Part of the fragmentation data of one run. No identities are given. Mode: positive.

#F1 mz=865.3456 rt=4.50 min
mz = [123.115, 133.082, 166.950, 168.104, 269.174, 361.854, 367.264, 386.083, 423.028, 429.100, 443.202, 496.261, 527.198, 670.170, 729.969, 861.655, 863.464, 865.351]
intensity = [76, 86, 67, 76, 62, 69, 69, 69, 76, 64, 69, 94, 76, 71, 71, 99, 96, 1000]

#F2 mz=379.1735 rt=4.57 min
mz = [89.063, 121.102, 122.106, 177.125, 198.156, 227.197, 237.150, 239.146, 280.037, 283.195, 301.162, 319.145, 320.151, 321.117, 355.192, 356.862, 376.009, 379.172]
intensity = [140, 140, 82, 226, 98, 122, 354, 91, 91, 113, 159, 183, 192, 98, 125, 88, 104, 1000]

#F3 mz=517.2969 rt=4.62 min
mz = [133.086, 145.104, 151.006, 155.104, 164.987, 178.113, 190.120, 199.090, 272.084, 321.174, 366.045, 373.920, 395.224, 451.083, 456.131, 466.722, 476.029, 517.301]
intensity = [84, 81, 101, 108, 101, 81, 142, 108, 172, 118, 112, 128, 98, 95, 122, 155, 84, 1000]

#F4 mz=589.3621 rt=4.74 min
mz = [89.057, 128.957, 163.147, 172.981, 175.101, 355.155, 359.823, 393.242, 420.263, 425.204, 427.049, 463.210, 537.221, 551.380, 586.445, 587.317, 587.842, 589.358]
intensity = [87, 84, 84, 87, 100, 90, 80, 144, 120, 87, 84, 97, 84, 114, 184, 181, 90, 1000]

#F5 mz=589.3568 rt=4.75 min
mz = [89.057, 133.088, 144.078, 186.135, 192.092, 209.941, 211.906, 241.180, 245.012, 277.093, 298.280, 415.139, 527.072, 529.204, 557.993, 586.420, 587.289, 589.356]
intensity = [143, 101, 119, 69, 111, 79, 82, 71, 116, 69, 101, 101, 90, 69, 74, 159, 87, 1000]

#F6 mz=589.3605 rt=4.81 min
mz = [124.082, 129.067, 166.074, 207.053, 237.113, 243.020, 275.230, 319.227, 410.205, 525.513, 551.382, 556.029, 559.532, 572.827, 586.415, 587.345, 587.415, 589.360]
intensity = [76, 67, 88, 67, 79, 103, 74, 72, 110, 79, 141, 62, 72, 74, 64, 76, 79, 1000]

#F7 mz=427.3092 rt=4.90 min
mz = [89.059, 171.138, 172.142, 409.278, 410.282]
intensity = [33, 1000, 130, 136, 31]

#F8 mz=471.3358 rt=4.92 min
mz = [133.086, 171.138, 172.141, 453.305, 454.310, 471.338]
intensity = [38, 1000, 119, 182, 43, 34]

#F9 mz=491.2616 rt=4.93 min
mz = [171.139, 445.240, 488.278, 489.267, 491.263]
intensity = [39, 34, 31, 1000, 682]

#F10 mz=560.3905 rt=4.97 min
mz = [89.059, 133.086, 171.138, 172.141, 541.358, 542.361, 558.385]
intensity = [52, 48, 1000, 114, 180, 50, 370]

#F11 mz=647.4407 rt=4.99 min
mz = [89.059, 133.085, 171.138, 172.142, 629.410, 630.415, 647.441]
intensity = [58, 82, 1000, 125, 106, 50, 162]

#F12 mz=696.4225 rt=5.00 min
mz = [171.139, 551.304, 696.423]
intensity = [17, 37, 1000]

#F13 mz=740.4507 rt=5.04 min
mz = [595.326, 740.450]
intensity = [30, 1000]

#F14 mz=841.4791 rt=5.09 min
mz = [85.062, 90.064, 115.958, 129.087, 171.134, 221.136, 277.096, 447.423, 481.255, 509.198, 566.986, 577.335, 672.354, 697.370, 837.530, 838.530, 839.468, 841.474]
intensity = [41, 34, 33, 31, 44, 57, 35, 38, 35, 36, 46, 34, 52, 33, 54, 84, 70, 1000]

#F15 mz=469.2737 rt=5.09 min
mz = [124.083, 127.113, 133.086, 149.035, 171.137, 172.136, 173.132, 177.167, 179.132, 221.137, 225.082, 374.216, 407.204, 454.269, 466.271, 466.789, 467.225, 469.269]
intensity = [99, 186, 255, 99, 864, 174, 200, 96, 96, 165, 96, 130, 232, 130, 197, 191, 551, 1000]

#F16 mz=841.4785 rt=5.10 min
mz = [88.866, 89.058, 105.071, 152.126, 169.099, 171.135, 199.133, 221.134, 252.919, 505.001, 549.286, 719.831, 745.490, 746.514, 837.510, 838.523, 839.466, 841.473]
intensity = [55, 91, 55, 64, 54, 82, 82, 54, 106, 77, 57, 72, 57, 77, 108, 62, 79, 1000]

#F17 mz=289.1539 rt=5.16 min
mz = [116.076, 120.967, 133.083, 155.143, 201.130, 212.864, 259.091, 273.206, 289.153]
intensity = [86, 104, 69, 80, 90, 107, 80, 59, 1000]

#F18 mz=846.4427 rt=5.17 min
mz = [107.089, 119.085, 120.089, 135.080, 147.067, 281.139, 415.213, 416.217, 432.237, 433.245, 437.193]
intensity = [35, 818, 88, 343, 57, 211, 1000, 316, 315, 73, 513]

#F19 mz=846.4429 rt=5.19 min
mz = [119.085, 120.087, 135.080, 136.083, 281.140, 415.212, 416.215, 417.211, 432.235, 433.243, 437.192]
intensity = [796, 31, 254, 39, 225, 1000, 175, 50, 278, 73, 385]

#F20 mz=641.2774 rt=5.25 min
mz = [82.076, 121.107, 129.068, 157.103, 179.149, 199.149, 200.152, 259.170, 343.127, 521.243, 521.284, 524.253, 579.283, 581.247, 638.047, 639.254, 639.297, 641.283]
intensity = [72, 67, 86, 98, 69, 360, 169, 109, 72, 93, 88, 81, 146, 109, 81, 72, 348, 1000]

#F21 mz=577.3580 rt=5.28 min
mz = [89.061, 213.163, 222.013, 229.107, 267.171, 297.164, 344.162, 423.181, 440.264, 499.318, 504.332, 525.282, 534.231, 544.416, 574.342, 575.116, 575.372, 577.359]
intensity = [34, 44, 38, 37, 35, 46, 35, 53, 40, 38, 37, 46, 61, 53, 72, 62, 159, 1000]

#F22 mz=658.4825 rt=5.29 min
mz = [91.051, 99.083, 117.090, 133.085, 175.132, 233.177, 291.212, 299.208, 344.095, 407.311, 417.236, 484.351, 512.985, 525.378, 655.292, 655.371, 656.364, 658.491]
intensity = [86, 131, 892, 94, 1000, 262, 230, 81, 89, 116, 81, 86, 81, 101, 173, 84, 119, 264]

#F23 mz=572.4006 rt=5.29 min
mz = [105.072, 137.057, 146.105, 155.094, 177.129, 185.152, 191.054, 191.134, 221.128, 263.257, 275.215, 313.270, 347.208, 528.030, 538.716, 555.379, 569.292, 572.403]
intensity = [128, 81, 81, 90, 99, 1000, 128, 102, 78, 81, 96, 209, 134, 84, 87, 93, 137, 462]

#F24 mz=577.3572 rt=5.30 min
mz = [89.059, 192.116, 195.043, 210.116, 233.162, 235.167, 255.132, 267.175, 279.235, 361.123, 464.250, 504.326, 535.339, 541.240, 548.556, 574.399, 575.382, 577.352]
intensity = [57, 94, 64, 83, 110, 64, 66, 116, 86, 66, 70, 72, 66, 57, 59, 66, 143, 1000]

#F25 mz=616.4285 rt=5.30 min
mz = [185.152, 227.927, 243.941, 245.938, 246.922, 247.931, 267.943, 269.936, 274.926, 288.936, 290.927, 329.955, 331.952, 349.955, 393.972, 475.997, 477.988, 540.005]
intensity = [1000, 289, 527, 636, 350, 312, 358, 252, 258, 266, 255, 321, 450, 244, 287, 358, 310, 493]

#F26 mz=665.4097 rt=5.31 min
mz = [90.064, 205.110, 309.174, 321.240, 323.272, 335.160, 339.237, 353.195, 355.189, 357.149, 369.150, 499.310, 569.306, 600.294, 662.418, 662.977, 663.424, 665.408]
intensity = [43, 48, 59, 111, 46, 49, 63, 54, 63, 299, 59, 74, 46, 61, 142, 53, 165, 1000]

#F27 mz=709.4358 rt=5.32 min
mz = [87.042, 133.103, 178.091, 184.106, 225.151, 255.970, 286.217, 291.133, 323.209, 452.199, 611.341, 647.085, 651.279, 705.440, 706.424, 706.486, 707.459, 709.439]
intensity = [65, 59, 67, 74, 59, 82, 59, 69, 76, 61, 61, 76, 69, 166, 212, 65, 338, 1000]

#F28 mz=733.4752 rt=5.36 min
mz = [87.041, 117.090, 171.118, 254.246, 279.234, 359.140, 419.223, 515.728, 553.765, 613.360, 632.530, 683.457, 714.303, 729.493, 730.413, 731.452, 731.504, 733.475]
intensity = [81, 102, 89, 89, 100, 94, 151, 84, 111, 86, 102, 86, 86, 84, 81, 531, 108, 1000]

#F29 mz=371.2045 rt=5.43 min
mz = [84.962, 95.085, 143.084, 186.026, 208.886, 221.085, 223.130, 228.992, 251.836, 269.090, 277.016, 281.116, 290.266, 328.196, 329.204, 347.213, 365.706, 371.204]
intensity = [10, 9, 8, 10, 10, 9, 8, 8, 13, 10, 10, 8, 9, 12, 18, 18, 14, 1000]

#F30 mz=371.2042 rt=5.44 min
mz = [133.086, 149.100, 151.146, 171.009, 179.178, 207.963, 216.136, 234.929, 239.111, 239.166, 249.182, 252.199, 264.159, 280.115, 295.164, 328.211, 369.216, 371.206]
intensity = [9, 8, 9, 6, 7, 13, 9, 9, 10, 6, 7, 6, 6, 8, 6, 7, 8, 1000]

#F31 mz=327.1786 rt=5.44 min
mz = [79.054, 98.067, 105.066, 110.106, 117.063, 124.087, 149.129, 151.110, 165.115, 172.011, 174.990, 185.024, 265.144, 280.885, 285.109, 327.178]
intensity = [36, 24, 24, 41, 21, 30, 25, 41, 37, 26, 65, 29, 34, 22, 53, 1000]

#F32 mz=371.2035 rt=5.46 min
mz = [135.077, 136.086, 139.013, 149.052, 205.105, 227.961, 267.253, 274.015, 275.201, 296.940, 305.173, 328.204, 346.220, 347.207, 356.350, 369.236, 371.204]
intensity = [21, 50, 20, 39, 20, 18, 28, 21, 31, 30, 31, 21, 27, 23, 29, 30, 1000]

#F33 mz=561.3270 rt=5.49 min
mz = [145.098, 159.118, 173.142, 177.157, 185.130, 201.169, 248.933, 259.210, 261.189, 313.145, 319.232, 379.246, 389.730, 439.264, 549.830, 558.369, 559.301, 561.325]
intensity = [138, 73, 100, 82, 94, 96, 87, 80, 89, 85, 114, 78, 91, 105, 76, 89, 105, 1000]

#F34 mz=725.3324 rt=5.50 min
mz = [146.098, 147.117, 169.099, 234.153, 269.212, 313.132, 340.153, 371.164, 412.158, 425.231, 603.282, 665.321, 666.179, 705.335, 722.360, 723.315, 723.433, 725.341]
intensity = [143, 131, 171, 174, 100, 100, 112, 134, 106, 106, 131, 274, 106, 100, 115, 118, 290, 1000]

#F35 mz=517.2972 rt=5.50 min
mz = [89.059, 107.094, 116.067, 183.112, 191.047, 209.147, 299.062, 382.081, 427.234, 455.138, 472.127, 472.177, 475.786, 495.258, 501.197, 514.284, 515.352, 517.299]
intensity = [98, 110, 89, 86, 89, 83, 65, 92, 80, 62, 68, 86, 80, 170, 74, 68, 71, 1000]

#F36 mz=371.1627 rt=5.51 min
mz = [105.069, 107.083, 113.094, 133.091, 136.183, 186.033, 189.057, 227.088, 256.069, 272.135, 285.151, 288.988, 293.010, 293.217, 312.821, 317.950, 346.214, 371.160]
intensity = [82, 61, 70, 61, 122, 114, 52, 96, 55, 47, 58, 96, 82, 73, 108, 55, 128, 1000]

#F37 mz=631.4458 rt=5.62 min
mz = [89.059, 133.085, 199.169, 200.173, 613.413, 614.422, 631.446]
intensity = [60, 45, 1000, 128, 131, 35, 147]

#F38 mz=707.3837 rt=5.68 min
mz = [133.085, 166.086, 223.134, 227.199, 243.191, 319.142, 363.196, 371.170, 385.176, 459.226, 517.299, 561.311, 585.334, 639.776, 652.334, 704.464, 705.435, 707.382]
intensity = [180, 157, 127, 311, 134, 170, 186, 294, 222, 114, 118, 141, 150, 118, 131, 141, 193, 1000]

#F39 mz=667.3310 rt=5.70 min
mz = [133.106, 166.095, 171.115, 199.143, 227.178, 341.213, 429.224, 547.293, 587.318, 607.312, 608.345, 609.281, 609.368, 664.368, 664.439, 665.366, 665.464, 667.334]
intensity = [114, 91, 91, 181, 218, 110, 102, 89, 95, 187, 104, 149, 118, 170, 131, 220, 201, 1000]

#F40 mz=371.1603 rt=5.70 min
mz = [117.068, 163.148, 181.124, 200.170, 315.247, 328.188, 328.216, 329.190, 346.215, 355.330, 362.311, 371.162]
intensity = [79, 46, 69, 61, 69, 64, 135, 51, 54, 43, 87, 1000]

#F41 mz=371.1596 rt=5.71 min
mz = [111.041, 117.071, 131.082, 191.180, 239.144, 268.260, 282.255, 296.218, 299.280, 311.133, 318.757, 322.822, 328.202, 330.197, 336.309, 356.424, 358.213, 371.162]
intensity = [74, 71, 71, 87, 68, 52, 60, 46, 104, 60, 76, 55, 60, 52, 52, 74, 57, 1000]

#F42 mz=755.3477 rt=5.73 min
mz = [133.084, 199.174, 212.923, 371.163, 383.156, 455.238, 573.303, 574.295, 575.284, 635.310, 693.351, 695.322, 713.331, 731.353, 734.456, 751.404, 753.369, 755.356]
intensity = [102, 80, 78, 117, 78, 89, 160, 84, 149, 179, 192, 220, 102, 80, 91, 160, 691, 1000]

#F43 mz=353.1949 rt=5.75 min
mz = [77.006, 92.864, 95.085, 133.081, 138.935, 141.018, 149.129, 151.154, 209.192, 211.170, 225.202, 233.151, 235.131, 293.171, 294.173, 313.287, 351.218, 353.195]
intensity = [68, 93, 386, 76, 81, 68, 73, 164, 83, 125, 61, 61, 86, 98, 66, 71, 132, 1000]

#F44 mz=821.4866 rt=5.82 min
mz = [151.112, 171.141, 172.140, 177.125, 199.168, 236.172, 397.275, 409.241, 633.376, 639.343, 737.375, 759.383, 817.477, 817.532, 818.499, 818.561, 819.424, 821.489]
intensity = [21, 69, 24, 26, 24, 18, 20, 19, 28, 32, 22, 20, 20, 70, 22, 50, 18, 1000]

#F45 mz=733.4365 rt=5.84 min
mz = [76.073, 89.060, 171.122, 183.122, 253.195, 281.246, 297.240, 373.232, 385.183, 386.181, 545.330, 613.313, 729.426, 730.466, 731.364, 731.451, 731.521, 733.436]
intensity = [27, 73, 26, 24, 48, 24, 25, 28, 33, 24, 45, 30, 28, 47, 27, 44, 49, 1000]

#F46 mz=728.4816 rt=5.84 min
mz = [89.062, 133.083, 171.139, 172.140, 177.112, 197.121, 215.127, 216.130, 281.247, 297.239, 303.177, 311.259, 371.169, 385.181, 386.173, 703.419, 726.333, 728.477]
intensity = [119, 177, 1000, 111, 141, 155, 426, 132, 86, 150, 78, 70, 114, 319, 75, 71, 71, 519]

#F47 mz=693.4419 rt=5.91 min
mz = [89.063, 118.079, 131.084, 328.719, 334.208, 508.284, 515.300, 575.321, 577.307, 633.326, 635.331, 637.321, 689.449, 689.704, 690.448, 691.407, 691.459, 693.439]
intensity = [29, 25, 33, 31, 32, 37, 41, 48, 48, 52, 43, 54, 62, 32, 167, 43, 75, 1000]

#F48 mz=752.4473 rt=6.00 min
mz = [115.073, 133.086, 145.100, 175.156, 231.165, 276.183, 313.221, 469.222, 573.309, 574.307, 646.882, 693.325, 695.327, 730.282, 748.556, 749.466, 750.428, 752.454]
intensity = [96, 220, 169, 93, 141, 88, 88, 93, 198, 93, 93, 99, 113, 119, 99, 105, 119, 1000]

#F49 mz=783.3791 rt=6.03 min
mz = [133.089, 171.142, 229.142, 423.251, 481.291, 541.316, 543.306, 661.345, 663.330, 721.367, 722.379, 723.349, 724.374, 779.491, 780.375, 781.401, 781.498, 783.386]
intensity = [203, 137, 100, 128, 109, 155, 146, 102, 155, 132, 157, 130, 125, 128, 130, 943, 134, 1000]

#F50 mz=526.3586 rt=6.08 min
mz = [97.100, 105.068, 119.083, 147.116, 199.168, 200.175, 203.180, 204.183, 345.217, 403.239, 405.225, 465.241, 465.275, 466.251, 481.316, 502.562, 523.289, 526.358]
intensity = [41, 36, 69, 31, 1000, 132, 194, 57, 33, 35, 60, 55, 36, 50, 32, 41, 112, 235]

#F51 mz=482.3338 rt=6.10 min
mz = [81.070, 85.099, 87.098, 105.068, 166.086, 169.947, 177.108, 181.126, 199.170, 200.171, 233.223, 315.253, 326.185, 419.234, 451.193, 465.319, 479.296, 482.331]
intensity = [44, 40, 40, 41, 61, 63, 41, 41, 1000, 266, 49, 55, 49, 87, 52, 58, 55, 344]

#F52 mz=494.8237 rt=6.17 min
mz = [89.059, 133.085, 177.114, 221.141, 227.201, 228.204]
intensity = [129, 76, 56, 46, 1000, 115]

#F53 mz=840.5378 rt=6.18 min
mz = [133.087, 227.201, 228.204, 639.359, 836.592, 837.501, 838.004, 838.503, 840.539]
intensity = [12, 24, 19, 26, 15, 30, 40, 22, 1000]

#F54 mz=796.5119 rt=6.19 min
mz = [227.201, 228.205, 595.331, 792.561, 793.478, 793.977, 794.478, 796.512]
intensity = [15, 15, 21, 18, 28, 25, 17, 1000]

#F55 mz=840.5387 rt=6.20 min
mz = [227.200, 228.204, 639.355, 836.583, 840.539]
intensity = [27, 15, 22, 17, 1000]

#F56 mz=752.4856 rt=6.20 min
mz = [227.199, 551.303, 749.452, 749.958, 752.486]
intensity = [15, 27, 23, 18, 1000]

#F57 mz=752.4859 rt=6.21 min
mz = [551.304, 749.451, 752.486]
intensity = [30, 16, 1000]

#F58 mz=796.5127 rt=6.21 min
mz = [227.201, 228.204, 595.330, 796.512]
intensity = [23, 16, 31, 1000]

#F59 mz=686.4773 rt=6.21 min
mz = [89.059, 133.086, 177.112, 227.201, 228.204, 686.478]
intensity = [55, 66, 37, 1000, 148, 40]

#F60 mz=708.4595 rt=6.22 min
mz = [507.278, 708.460]
intensity = [27, 1000]

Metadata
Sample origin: Homo sapiens
Acquired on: maXis impact HD
Study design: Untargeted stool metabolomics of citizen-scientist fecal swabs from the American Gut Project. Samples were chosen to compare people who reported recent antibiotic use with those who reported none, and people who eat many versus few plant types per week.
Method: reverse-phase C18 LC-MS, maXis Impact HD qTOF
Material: stool (fecal swab)
Extract: 90% ethanol-water
Project: American Gut Phase 1 - Metabolomics
